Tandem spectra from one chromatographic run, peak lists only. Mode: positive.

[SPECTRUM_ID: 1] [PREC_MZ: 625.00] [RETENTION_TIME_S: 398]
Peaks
pk 266.1910 100 | pk 373.2178 82 | pk 373.2375 67 | pk 447.2917 58 | pk 84.9594 52
pk 373.2580 51 | pk 270.2212 49 | pk 272.2365 48 | pk 279.0938 41 | pk 329.1360 40
pk 284.2363 39 | pk 461.1408 38 | pk 201.0463 37 | pk 268.2061 36 | pk 609.3820 35
pk 236.1427 34 | pk 252.1746 34 | pk 114.0919 31 | pk 265.1067 30 | pk 282.2206 29
pk 258.2221 29 | pk 207.0666 28 | pk 620.4231 26 | pk 280.2063 25 | pk 159.0812 25
pk 254.1902 24 | pk 91.0546 21 | pk 374.2249 20
$$$$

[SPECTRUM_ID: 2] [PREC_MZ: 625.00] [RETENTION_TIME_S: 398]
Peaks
pk 266.1909 100 | pk 373.2178 96 | pk 447.2921 85 | pk 329.1355 79 | pk 84.9598 64
pk 270.2215 62 | pk 373.2574 52 | pk 461.1407 52 | pk 268.2057 50 | pk 272.2361 49
pk 609.3813 45 | pk 284.2367 44 | pk 159.0805 42 | pk 279.0932 42 | pk 252.1747 39
pk 201.0467 39 | pk 265.1078 38 | pk 313.1800 34 | pk 207.0659 33 | pk 373.2384 32
pk 236.1423 32 | pk 620.4232 31 | pk 258.2220 31 | pk 280.2069 30 | pk 254.1902 27
pk 114.0913 27 | pk 282.2202 25 | pk 149.0234 24
$$$$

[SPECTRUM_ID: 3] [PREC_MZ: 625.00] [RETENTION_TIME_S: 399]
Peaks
pk 329.1359 100 | pk 266.1912 85 | pk 447.2919 83 | pk 373.2199 63 | pk 159.0807 56
pk 84.9595 55 | pk 461.1413 53 | pk 268.2064 46 | pk 279.0934 45 | pk 609.3809 44
pk 270.2214 44 | pk 272.2373 44 | pk 313.1802 42 | pk 284.2368 42 | pk 201.0466 39
pk 265.1078 32 | pk 252.1764 31 | pk 207.0661 29 | pk 280.2055 28 | pk 373.2584 26
pk 258.2217 26 | pk 254.1908 23 | pk 282.2209 23 | pk 114.0915 23 | pk 105.0345 22
pk 91.0543 22 | pk 620.4228 21 | pk 122.0609 21
$$$$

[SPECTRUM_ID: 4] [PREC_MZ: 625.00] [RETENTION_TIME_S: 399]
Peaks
pk 329.1361 100 | pk 447.2909 75 | pk 266.1911 50 | pk 159.0800 43 | pk 84.9593 41
pk 461.1414 41 | pk 373.2199 36 | pk 268.2052 35 | pk 609.3806 34 | pk 272.2368 33
pk 313.1792 32 | pk 270.2221 31 | pk 284.2356 29 | pk 201.0460 27 | pk 265.1072 27
pk 279.0927 25 | pk 105.0344 23 | pk 122.0602 22 | pk 280.2060 21 | pk 258.2209 20
pk 252.1754 20 | pk 114.0918 19 | pk 207.0656 18 | pk 369.1666 17 | pk 282.2212 17
pk 91.0543 16 | pk 149.0225 16 | pk 254.1899 15
$$$$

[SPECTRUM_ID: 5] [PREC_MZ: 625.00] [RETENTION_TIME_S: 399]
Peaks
pk 329.1353 100 | pk 447.2917 91 | pk 266.1915 51 | pk 461.1411 44 | pk 84.9596 44
pk 609.3803 42 | pk 268.2055 41 | pk 159.0808 38 | pk 270.2207 36 | pk 303.1682 34
pk 279.0927 33 | pk 272.2375 33 | pk 284.2361 33 | pk 265.1081 32 | pk 201.0466 31
pk 373.2193 30 | pk 313.1781 28 | pk 105.0337 27 | pk 369.1665 24 | pk 122.0597 23
pk 207.0661 22 | pk 258.2219 21 | pk 91.0542 19 | pk 280.2047 19 | pk 149.0235 18
pk 282.2211 18 | pk 114.0906 18 | pk 128.0621 16
$$$$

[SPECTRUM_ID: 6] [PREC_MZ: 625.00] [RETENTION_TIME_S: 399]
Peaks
pk 447.2906 100 | pk 329.1362 83 | pk 303.1678 58 | pk 266.1914 43 | pk 609.3822 43
pk 84.9599 41 | pk 272.2372 38 | pk 268.2048 36 | pk 270.2207 34 | pk 284.2368 33
pk 461.1418 33 | pk 279.0929 31 | pk 201.0468 31 | pk 369.1663 27 | pk 105.0342 26
pk 265.1068 24 | pk 122.0604 23 | pk 159.0803 22 | pk 207.0645 20 | pk 313.1788 20
pk 258.2214 19 | pk 280.2052 19 | pk 448.2958 19 | pk 373.2205 17 | pk 114.0922 17
pk 254.1899 16 | pk 149.0233 15 | pk 252.1753 15
$$$$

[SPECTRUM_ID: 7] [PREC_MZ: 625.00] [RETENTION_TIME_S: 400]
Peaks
pk 447.2918 100 | pk 303.1678 75 | pk 329.1367 52 | pk 609.3794 34 | pk 266.1913 33
pk 84.9596 31 | pk 268.2063 30 | pk 272.2375 29 | pk 279.0944 28 | pk 369.1673 25
pk 270.2214 25 | pk 284.2361 25 | pk 201.0460 22 | pk 461.1426 20 | pk 448.2955 17
pk 265.1071 17 | pk 280.2060 16 | pk 254.1907 16 | pk 114.0918 14 | pk 258.2214 14
pk 122.0604 14 | pk 282.2211 14 | pk 207.0666 13 | pk 105.0335 12 | pk 149.0240 12
pk 159.0797 12 | pk 252.1750 11 | pk 397.1843 11
$$$$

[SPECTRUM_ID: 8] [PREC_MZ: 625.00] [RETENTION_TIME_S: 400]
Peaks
pk 447.2916 100 | pk 303.1670 67 | pk 609.3812 25 | pk 84.9597 25 | pk 272.2373 24
pk 266.1906 22 | pk 329.1360 22 | pk 270.2202 21 | pk 369.1664 20 | pk 268.2064 19
pk 284.2362 18 | pk 448.2960 18 | pk 201.0467 17 | pk 279.0933 16 | pk 254.1903 11
pk 114.0913 10 | pk 280.2063 10 | pk 265.1075 10 | pk 461.1413 10 | pk 258.2207 9
pk 397.1838 9 | pk 304.1699 9 | pk 282.2231 9 | pk 207.0656 9 | pk 387.1908 8
pk 122.0603 8 | pk 610.3860 7 | pk 149.0244 7
$$$$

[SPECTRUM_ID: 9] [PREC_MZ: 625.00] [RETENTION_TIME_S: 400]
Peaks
pk 447.2919 100 | pk 303.1672 52 | pk 448.2966 21 | pk 272.2370 20 | pk 84.9598 20
pk 609.3811 18 | pk 369.1673 16 | pk 266.1917 16 | pk 268.2061 15 | pk 284.2369 15
pk 270.2213 15 | pk 201.0468 12 | pk 279.0928 12 | pk 254.1912 10 | pk 329.1379 10
pk 240.2320 8 | pk 280.2059 8 | pk 557.2206 8 | pk 304.1723 8 | pk 282.2225 7
pk 114.0911 7 | pk 258.2213 7 | pk 265.1071 6 | pk 461.2720 6 | pk 461.1412 5
pk 207.0656 5 | pk 252.1744 5 | pk 335.2195 5
$$$$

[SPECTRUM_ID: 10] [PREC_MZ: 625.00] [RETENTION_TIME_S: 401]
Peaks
pk 447.2918 100 | pk 303.1667 38 | pk 448.2963 21 | pk 272.2372 17 | pk 84.9599 16
pk 609.3809 13 | pk 268.2061 13 | pk 270.2214 13 | pk 279.0932 12 | pk 284.2371 12
pk 266.1903 12 | pk 369.1676 11 | pk 201.0470 10 | pk 240.2323 10 | pk 557.2202 10
pk 254.1905 9 | pk 282.2218 8 | pk 114.0914 8 | pk 280.2062 8 | pk 375.2997 6
pk 258.2202 5 | pk 304.1745 5 | pk 610.3852 5 | pk 91.0546 5 | pk 265.1080 5
pk 511.2762 4 | pk 461.1418 4
$$$$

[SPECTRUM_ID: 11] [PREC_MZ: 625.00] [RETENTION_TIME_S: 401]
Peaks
pk 447.2921 100 | pk 303.1672 23 | pk 448.2950 21 | pk 272.2369 16 | pk 84.9597 13
pk 557.2206 11 | pk 609.3798 11 | pk 268.2061 11 | pk 270.2226 11 | pk 284.2368 10
pk 279.0943 10 | pk 282.2216 10 | pk 266.1898 9 | pk 201.0470 9 | pk 375.3000 8
pk 240.2318 8 | pk 254.1905 8 | pk 114.0912 6 | pk 375.2133 6 | pk 369.1673 6
pk 280.2072 6 | pk 258.2210 5 | pk 91.0545 4
$$$$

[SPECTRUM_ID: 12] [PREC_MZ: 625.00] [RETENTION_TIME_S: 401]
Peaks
pk 447.2920 100 | pk 448.2946 21 | pk 272.2372 16 | pk 303.1675 13 | pk 282.2210 13
pk 84.9595 12 | pk 557.2206 11 | pk 375.3008 10 | pk 284.2374 10 | pk 279.0938 10
pk 268.2057 8 | pk 201.0458 8 | pk 609.3809 8 | pk 266.1906 8 | pk 270.2205 8
pk 254.1917 7 | pk 280.2055 7 | pk 240.2317 7 | pk 375.2138 6 | pk 248.1439 5
pk 258.2219 5 | pk 114.0915 5
$$$$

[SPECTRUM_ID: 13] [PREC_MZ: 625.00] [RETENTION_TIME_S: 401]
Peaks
pk 447.2923 100 | pk 448.2959 22 | pk 282.2215 16 | pk 272.2373 13 | pk 84.9598 11
pk 284.2369 9 | pk 201.0465 9 | pk 279.0941 9 | pk 375.3012 8 | pk 557.2213 8
pk 270.2212 8 | pk 268.2054 7 | pk 266.1900 7 | pk 303.1672 6 | pk 609.3820 6
pk 248.1431 6 | pk 254.1912 6 | pk 375.2144 6 | pk 280.2057 5 | pk 240.2325 5
$$$$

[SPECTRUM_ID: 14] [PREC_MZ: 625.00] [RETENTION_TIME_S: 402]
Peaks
pk 447.2923 100 | pk 448.2958 21 | pk 282.2217 16 | pk 272.2373 11 | pk 84.9602 10
pk 284.2368 7 | pk 279.0931 7 | pk 248.1434 6 | pk 266.1909 6 | pk 201.0461 6
pk 270.2222 6 | pk 268.2057 5 | pk 375.3008 5 | pk 557.2209 5 | pk 609.3828 4
pk 254.1915 4 | pk 280.2054 4
$$$$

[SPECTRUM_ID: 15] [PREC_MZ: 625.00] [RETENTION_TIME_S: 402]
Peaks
pk 447.2921 100 | pk 448.2961 22 | pk 282.2212 13 | pk 84.9597 9 | pk 272.2367 8
pk 284.2369 7 | pk 248.1430 6 | pk 279.0935 6 | pk 266.1920 6 | pk 268.2068 5
pk 201.0469 5 | pk 270.2207 5 | pk 254.1904 4 | pk 280.2058 4
$$$$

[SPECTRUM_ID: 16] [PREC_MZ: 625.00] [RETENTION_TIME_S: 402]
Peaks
pk 447.2917 100 | pk 448.2957 21 | pk 282.2209 10 | pk 84.9598 8 | pk 272.2365 8
pk 284.2357 7 | pk 279.0929 6 | pk 266.1921 6 | pk 201.0471 5 | pk 248.1422 5
pk 270.2216 5 | pk 254.1905 4
$$$$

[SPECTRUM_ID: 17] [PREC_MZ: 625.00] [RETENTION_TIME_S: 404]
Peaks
pk 447.2917 100 | pk 448.2949 21 | pk 331.2354 11 | pk 417.2790 8 | pk 284.2366 6
pk 272.2375 5 | pk 84.9596 5 | pk 266.1900 5 | pk 268.2055 4
$$$$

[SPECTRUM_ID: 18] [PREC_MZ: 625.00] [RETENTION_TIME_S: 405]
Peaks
pk 447.2922 100 | pk 448.2955 21 | pk 331.2353 17 | pk 417.2795 9 | pk 272.2370 6
pk 284.2368 5 | pk 266.1905 5 | pk 287.1721 5 | pk 84.9597 5 | pk 210.1488 5
pk 268.2061 4 | pk 279.0936 4
$$$$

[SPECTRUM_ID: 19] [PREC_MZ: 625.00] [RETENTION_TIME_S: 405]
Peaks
pk 447.2916 100 | pk 448.2947 21 | pk 331.2346 20 | pk 287.1726 10 | pk 417.2790 10
pk 272.2373 6 | pk 284.2361 6 | pk 210.1480 6 | pk 84.9597 6 | pk 268.2054 5
pk 266.1898 5
$$$$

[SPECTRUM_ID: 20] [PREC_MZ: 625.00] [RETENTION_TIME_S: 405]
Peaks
pk 447.2916 100 | pk 448.2953 22 | pk 331.2348 20 | pk 287.1723 15 | pk 417.2798 8
pk 272.2372 7 | pk 284.2357 6 | pk 210.1483 6 | pk 84.9596 6 | pk 268.2054 5
pk 341.2085 5 | pk 266.1903 4 | pk 279.0929 4
$$$$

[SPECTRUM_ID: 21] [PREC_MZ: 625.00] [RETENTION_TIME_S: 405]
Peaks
pk 447.2920 100 | pk 287.1730 21 | pk 448.2950 20 | pk 331.2353 17 | pk 341.2081 12
pk 301.2159 8 | pk 272.2372 8 | pk 284.2366 7 | pk 417.2807 6 | pk 84.9598 6
pk 268.2065 6 | pk 210.1493 5 | pk 319.2264 5 | pk 266.1903 4 | pk 279.0937 4
pk 123.1171 4
$$$$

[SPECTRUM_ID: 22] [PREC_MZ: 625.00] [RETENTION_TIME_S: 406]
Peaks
pk 447.2914 100 | pk 341.2081 27 | pk 287.1728 26 | pk 448.2950 21 | pk 301.2162 20
pk 331.2349 13 | pk 319.2261 10 | pk 123.1169 9 | pk 272.2366 8 | pk 84.9597 7
pk 284.2361 7 | pk 268.2054 5 | pk 279.0932 5 | pk 266.1912 5 | pk 511.1571 5
pk 409.2180 4 | pk 342.2114 4 | pk 417.2816 4 | pk 201.0463 4
$$$$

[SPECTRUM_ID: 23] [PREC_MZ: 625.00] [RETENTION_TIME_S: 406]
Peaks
pk 447.2920 100 | pk 341.2087 46 | pk 301.2156 32 | pk 287.1729 26 | pk 448.2949 21
pk 319.2263 18 | pk 511.1566 17 | pk 123.1167 14 | pk 272.2368 9 | pk 331.2350 8
pk 265.1069 8 | pk 342.2119 8 | pk 284.2361 8 | pk 84.9598 8 | pk 302.2193 6
pk 409.2191 6 | pk 266.1908 6 | pk 268.2061 6 | pk 279.0935 5 | pk 201.0462 5
pk 149.0232 4 | pk 288.1766 4
$$$$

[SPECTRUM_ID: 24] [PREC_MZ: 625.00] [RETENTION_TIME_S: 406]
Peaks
pk 447.2917 100 | pk 341.2083 62 | pk 511.1565 49 | pk 301.2157 44 | pk 319.2261 23
pk 287.1725 22 | pk 448.2953 21 | pk 265.1071 20 | pk 123.1165 19 | pk 512.1602 12
pk 342.2119 12 | pk 272.2373 11 | pk 149.0231 10 | pk 284.2356 9 | pk 84.9593 8
pk 207.0655 8 | pk 302.2192 8 | pk 279.0928 6 | pk 201.0461 6 | pk 266.1905 6
pk 409.2197 5 | pk 331.2344 5 | pk 268.2051 5 | pk 320.2297 5 | pk 289.1871 5
pk 491.3178 4 | pk 280.2059 4 | pk 371.2031 4
$$$$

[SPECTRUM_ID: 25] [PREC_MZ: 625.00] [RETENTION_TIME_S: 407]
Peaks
pk 511.1565 100 | pk 447.2918 84 | pk 341.2081 58 | pk 301.2161 44 | pk 265.1065 37
pk 512.1599 24 | pk 319.2263 24 | pk 123.1168 18 | pk 448.2957 18 | pk 149.0231 17
pk 287.1730 15 | pk 207.0650 14 | pk 342.2112 11 | pk 272.2373 11 | pk 284.2362 10
pk 84.9598 9 | pk 302.2198 9 | pk 383.1822 8 | pk 329.1353 7 | pk 491.3178 6
pk 279.0931 5 | pk 266.1912 5 | pk 268.2055 5 | pk 201.0469 5 | pk 280.2074 5
pk 320.2292 5 | pk 266.1103 4
$$$$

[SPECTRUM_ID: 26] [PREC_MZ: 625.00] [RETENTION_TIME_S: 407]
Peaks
pk 511.1561 100 | pk 447.2917 43 | pk 265.1070 37 | pk 341.2078 27 | pk 512.1591 25
pk 301.2156 20 | pk 149.0231 17 | pk 207.0647 14 | pk 319.2261 11 | pk 448.2954 9
pk 123.1164 8 | pk 329.1356 7 | pk 272.2360 6 | pk 284.2362 6 | pk 383.1826 6
pk 84.9600 5 | pk 266.1101 5 | pk 342.2122 5 | pk 287.1732 5 | pk 491.3188 4
pk 513.1619 4
$$$$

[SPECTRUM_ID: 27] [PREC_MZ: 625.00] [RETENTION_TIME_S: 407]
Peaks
pk 511.1560 100 | pk 265.1067 37 | pk 512.1595 26 | pk 447.2916 24 | pk 149.0234 17
pk 207.0648 13 | pk 341.2074 11 | pk 301.2153 10 | pk 329.1355 6 | pk 266.1107 5
pk 319.2259 5 | pk 448.2943 5 | pk 272.2365 4 | pk 513.1618 4 | pk 284.2365 4
$$$$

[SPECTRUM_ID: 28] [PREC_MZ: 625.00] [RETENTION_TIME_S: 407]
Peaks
pk 511.1566 100 | pk 265.1069 35 | pk 512.1599 25 | pk 149.0233 17 | pk 447.2918 16
pk 207.0648 12 | pk 341.2080 5 | pk 329.1359 5 | pk 266.1106 5 | pk 301.2154 5
pk 513.1620 4
$$$$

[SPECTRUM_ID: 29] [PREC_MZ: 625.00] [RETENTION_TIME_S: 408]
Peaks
pk 511.1564 100 | pk 265.1067 36 | pk 512.1596 25 | pk 149.0230 17 | pk 207.0648 12
pk 447.2917 12 | pk 266.1102 6 | pk 329.1353 5 | pk 513.1628 4
$$$$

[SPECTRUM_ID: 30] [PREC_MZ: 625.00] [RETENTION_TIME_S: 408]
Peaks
pk 511.1563 100 | pk 265.1065 34 | pk 512.1599 25 | pk 149.0230 16 | pk 207.0646 13
pk 447.2914 10 | pk 329.1358 6 | pk 266.1105 5 | pk 491.3182 5 | pk 513.1622 4
$$$$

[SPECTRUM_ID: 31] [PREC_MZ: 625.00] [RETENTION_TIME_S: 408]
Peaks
pk 511.1559 100 | pk 265.1064 33 | pk 512.1594 25 | pk 149.0231 17 | pk 207.0645 13
pk 447.2910 9 | pk 329.1350 7 | pk 491.3173 6 | pk 266.1101 5 | pk 272.2365 4
pk 513.1614 4 | pk 381.1779 4 | pk 284.2369 4
$$$$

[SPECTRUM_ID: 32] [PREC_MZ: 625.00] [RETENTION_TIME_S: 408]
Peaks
pk 511.1566 100 | pk 265.1071 33 | pk 512.1600 24 | pk 149.0232 17 | pk 207.0653 14
pk 447.2918 8 | pk 491.3181 8 | pk 329.1355 8 | pk 381.1780 5 | pk 272.2371 5
pk 284.2365 5 | pk 266.1106 5 | pk 513.1629 4 | pk 84.9598 4
$$$$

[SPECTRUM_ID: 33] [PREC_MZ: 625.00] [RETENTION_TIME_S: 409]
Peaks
pk 511.1560 100 | pk 265.1068 32 | pk 512.1596 25 | pk 207.0649 18 | pk 149.0232 17
pk 491.3180 11 | pk 329.1350 9 | pk 277.1403 8 | pk 447.2914 8 | pk 272.2365 6
pk 284.2364 6 | pk 84.9594 5 | pk 381.1772 5 | pk 195.1373 5 | pk 266.1110 5
pk 321.1664 4
$$$$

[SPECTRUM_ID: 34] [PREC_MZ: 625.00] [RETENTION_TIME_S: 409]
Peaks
pk 511.1565 100 | pk 265.1069 31 | pk 512.1600 25 | pk 207.0648 20 | pk 149.0229 18
pk 491.3170 13 | pk 277.1405 12 | pk 329.1353 8 | pk 195.1375 7 | pk 272.2368 6
pk 447.2917 6 | pk 284.2377 6 | pk 321.1672 6 | pk 299.1227 6 | pk 84.9596 6
pk 453.1149 5 | pk 513.1635 4
$$$$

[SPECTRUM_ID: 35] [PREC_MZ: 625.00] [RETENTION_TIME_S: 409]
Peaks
pk 511.1561 100 | pk 265.1068 28 | pk 512.1595 25 | pk 207.0652 21 | pk 149.0230 15
pk 491.3171 13 | pk 277.1408 12 | pk 195.1371 8 | pk 299.1233 6 | pk 284.2373 6
pk 329.1357 6 | pk 272.2373 6 | pk 453.1147 5 | pk 321.1666 5 | pk 84.9598 5
pk 445.2771 4 | pk 513.1623 4
$$$$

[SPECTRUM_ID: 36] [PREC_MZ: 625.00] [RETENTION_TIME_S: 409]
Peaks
pk 511.1565 100 | pk 265.1068 28 | pk 512.1603 25 | pk 207.0648 22 | pk 149.0231 16
pk 491.3180 12 | pk 277.1406 11 | pk 195.1381 7 | pk 299.1233 6 | pk 284.2366 5
pk 453.1148 5 | pk 272.2368 5 | pk 513.1625 4 | pk 445.2773 4 | pk 84.9599 4
pk 321.1665 4
$$$$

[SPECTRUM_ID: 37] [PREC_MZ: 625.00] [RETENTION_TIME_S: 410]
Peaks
pk 511.1566 100 | pk 265.1071 27 | pk 512.1605 25 | pk 207.0649 21 | pk 149.0233 16
pk 491.3181 11 | pk 277.1410 9 | pk 453.1148 5 | pk 195.1384 5 | pk 445.2768 5
pk 284.2361 5 | pk 272.2372 5 | pk 513.1633 5 | pk 299.1230 4
$$$$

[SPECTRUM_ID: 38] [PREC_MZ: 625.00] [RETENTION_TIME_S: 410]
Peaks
pk 511.1563 100 | pk 265.1068 27 | pk 512.1601 25 | pk 207.0650 21 | pk 149.0231 15
pk 491.3176 11 | pk 277.1410 6 | pk 445.2755 6 | pk 453.1142 5 | pk 284.2367 5
pk 272.2369 4 | pk 513.1631 4
$$$$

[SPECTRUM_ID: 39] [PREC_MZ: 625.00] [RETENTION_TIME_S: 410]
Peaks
pk 511.1568 100 | pk 265.1072 28 | pk 512.1603 24 | pk 207.0651 21 | pk 149.0230 15
pk 491.3185 13 | pk 445.2768 7 | pk 284.2365 5 | pk 201.0464 5 | pk 453.1150 5
pk 279.0934 5 | pk 272.2376 5 | pk 513.1621 5 | pk 84.9599 4 | pk 277.1412 4
$$$$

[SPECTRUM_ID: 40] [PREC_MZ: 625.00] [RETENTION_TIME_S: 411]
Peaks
pk 511.1567 100 | pk 265.1070 27 | pk 512.1604 24 | pk 207.0651 22 | pk 149.0231 16
pk 491.3185 14 | pk 445.2760 9 | pk 279.0932 9 | pk 201.0466 9 | pk 284.2370 7
pk 272.2379 6 | pk 453.1150 5 | pk 84.9596 4 | pk 513.1633 4
$$$$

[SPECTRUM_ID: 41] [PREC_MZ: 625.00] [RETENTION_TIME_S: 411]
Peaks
pk 511.1565 100 | pk 265.1068 27 | pk 512.1595 24 | pk 207.0652 24 | pk 491.3176 18
pk 149.0232 17 | pk 445.2762 12 | pk 279.0926 12 | pk 201.0462 11 | pk 284.2371 9
pk 272.2372 8 | pk 84.9595 7 | pk 453.1146 6 | pk 266.1902 5 | pk 268.2048 5
pk 513.1638 4
$$$$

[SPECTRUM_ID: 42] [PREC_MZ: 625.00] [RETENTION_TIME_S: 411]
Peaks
pk 511.1571 100 | pk 265.1070 26 | pk 207.0652 25 | pk 512.1602 24 | pk 491.3183 21
pk 149.0232 18 | pk 445.2767 16 | pk 279.0937 15 | pk 201.0462 15 | pk 284.2365 10
pk 274.2727 9 | pk 272.2365 9 | pk 453.1159 7 | pk 84.9594 7 | pk 415.2032 6
pk 266.1903 6 | pk 240.2322 6 | pk 268.2064 5 | pk 280.2060 4 | pk 492.3218 4
$$$$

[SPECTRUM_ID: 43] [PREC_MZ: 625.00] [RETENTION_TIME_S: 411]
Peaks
pk 511.1566 100 | pk 274.2736 34 | pk 207.0650 31 | pk 265.1066 27 | pk 512.1597 25
pk 149.0231 24 | pk 491.3181 20 | pk 445.2763 18 | pk 453.1141 15 | pk 279.0933 15
pk 201.0463 14 | pk 284.2369 11 | pk 272.2375 10 | pk 84.9602 9 | pk 240.2320 7
pk 415.2010 7 | pk 268.2067 6 | pk 266.1903 6 | pk 275.2771 5 | pk 305.0995 5
pk 280.2060 4 | pk 447.2912 4
$$$$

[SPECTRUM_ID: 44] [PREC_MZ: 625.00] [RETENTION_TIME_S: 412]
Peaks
pk 511.1562 100 | pk 274.2735 72 | pk 207.0652 38 | pk 149.0233 37 | pk 453.1143 33
pk 265.1070 30 | pk 512.1594 24 | pk 491.3169 17 | pk 445.2766 16 | pk 275.2769 13
pk 201.0463 12 | pk 279.0931 12 | pk 284.2366 10 | pk 297.0384 9 | pk 272.2365 9
pk 256.2636 9 | pk 355.0804 9 | pk 189.0547 8 | pk 84.9595 8 | pk 454.1171 7
pk 475.0968 6 | pk 240.2323 6 | pk 266.1904 6 | pk 413.1225 6 | pk 415.2021 5
pk 268.2056 5 | pk 305.0996 4 | pk 355.1877 4
$$$$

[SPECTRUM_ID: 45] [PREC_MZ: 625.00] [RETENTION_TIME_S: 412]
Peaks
pk 274.2739 100 | pk 511.1567 85 | pk 453.1147 62 | pk 149.0233 49 | pk 207.0652 45
pk 265.1068 31 | pk 512.1602 21 | pk 297.0389 20 | pk 275.2772 18 | pk 355.0804 17
pk 454.1176 14 | pk 445.2758 13 | pk 189.0545 13 | pk 475.0968 12 | pk 491.3176 12
pk 413.1226 11 | pk 256.2635 11 | pk 279.0937 8 | pk 201.0467 8 | pk 284.2366 7
pk 272.2365 7 | pk 84.9599 7 | pk 469.0810 6 | pk 121.0285 6 | pk 355.1876 5
pk 208.0689 5 | pk 88.0755 4
$$$$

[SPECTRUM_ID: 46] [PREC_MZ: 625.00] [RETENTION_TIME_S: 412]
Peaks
pk 274.2737 100 | pk 453.1146 96 | pk 149.0231 65 | pk 511.1566 63 | pk 207.0649 49
pk 297.0389 31 | pk 265.1068 30 | pk 355.0806 26 | pk 454.1180 22 | pk 189.0546 19
pk 275.2774 18 | pk 475.0967 17 | pk 413.1225 16 | pk 512.1602 16 | pk 256.2635 12
pk 445.2761 11 | pk 121.0284 8 | pk 469.0800 8 | pk 491.3184 7 | pk 229.0468 6
pk 284.2361 6 | pk 272.2369 6 | pk 208.0681 5 | pk 150.0266 5 | pk 201.0466 5
pk 88.0759 5 | pk 298.0422 4 | pk 356.0846 4
$$$$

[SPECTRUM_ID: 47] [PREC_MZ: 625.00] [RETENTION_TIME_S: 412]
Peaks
pk 453.1144 100 | pk 274.2737 67 | pk 149.0231 58 | pk 207.0649 42 | pk 511.1566 36
pk 297.0392 30 | pk 355.0808 26 | pk 454.1179 23 | pk 265.1067 22 | pk 189.0545 18
pk 413.1224 16 | pk 475.0964 16 | pk 275.2770 12 | pk 512.1602 9 | pk 256.2634 8
pk 121.0286 8 | pk 469.0801 7 | pk 445.2769 7 | pk 229.0467 6 | pk 356.0844 5
pk 298.0427 5 | pk 208.0684 5 | pk 150.0267 4 | pk 414.1258 4
$$$$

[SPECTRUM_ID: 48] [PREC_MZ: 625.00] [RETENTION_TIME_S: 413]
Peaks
pk 453.1156 100 | pk 149.0231 56 | pk 274.2742 50 | pk 207.0654 41 | pk 297.0394 28
pk 355.0817 27 | pk 454.1191 22 | pk 511.1582 21 | pk 265.1073 19 | pk 413.1233 18
pk 189.0544 17 | pk 475.0980 13 | pk 275.2778 8 | pk 121.0284 8 | pk 469.0812 5
pk 256.2639 5 | pk 229.0475 5 | pk 88.0757 5 | pk 512.1611 5 | pk 84.9598 5
pk 356.0852 5 | pk 208.0689 4 | pk 445.2786 4 | pk 298.0429 4 | pk 414.1272 4
pk 150.0267 4
$$$$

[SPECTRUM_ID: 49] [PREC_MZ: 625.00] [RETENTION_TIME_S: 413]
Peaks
pk 453.1145 100 | pk 149.0230 56 | pk 207.0648 36 | pk 297.0389 31 | pk 274.2737 27
pk 355.0804 26 | pk 454.1177 24 | pk 413.1223 17 | pk 189.0543 17 | pk 265.1066 16
pk 475.0964 16 | pk 511.1560 14 | pk 121.0282 8 | pk 469.0802 6 | pk 229.0467 6
pk 298.0423 5 | pk 275.2773 5 | pk 150.0266 5 | pk 356.0834 5 | pk 208.0680 4
$$$$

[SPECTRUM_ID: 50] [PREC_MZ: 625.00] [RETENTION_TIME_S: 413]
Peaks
pk 453.1147 100 | pk 149.0233 54 | pk 207.0652 35 | pk 297.0394 29 | pk 355.0805 26
pk 454.1181 25 | pk 413.1219 17 | pk 274.2736 17 | pk 189.0546 16 | pk 475.0967 16
pk 265.1068 14 | pk 511.1566 9 | pk 121.0285 8 | pk 469.0804 6 | pk 229.0471 6
pk 298.0428 5 | pk 356.0837 5 | pk 455.1186 4 | pk 150.0267 4
$$$$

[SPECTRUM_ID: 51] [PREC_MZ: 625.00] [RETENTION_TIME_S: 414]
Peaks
pk 453.1149 100 | pk 149.0231 54 | pk 207.0649 34 | pk 297.0390 29 | pk 355.0805 25
pk 454.1179 24 | pk 413.1220 17 | pk 475.0963 16 | pk 189.0543 15 | pk 265.1068 12
pk 274.2739 10 | pk 121.0284 8 | pk 469.0800 7 | pk 511.1567 6 | pk 229.0472 5
pk 356.0843 5 | pk 298.0420 4 | pk 150.0266 4 | pk 455.1185 4
$$$$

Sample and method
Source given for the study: cover crops
Preparation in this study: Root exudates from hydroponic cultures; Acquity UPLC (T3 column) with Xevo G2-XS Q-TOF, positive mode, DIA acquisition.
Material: root exudate
Setting: hydroponic
Method: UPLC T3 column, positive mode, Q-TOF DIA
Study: CoverCrop RootExudates LCMS/MS DIA
Tags: cover crops, root exudates
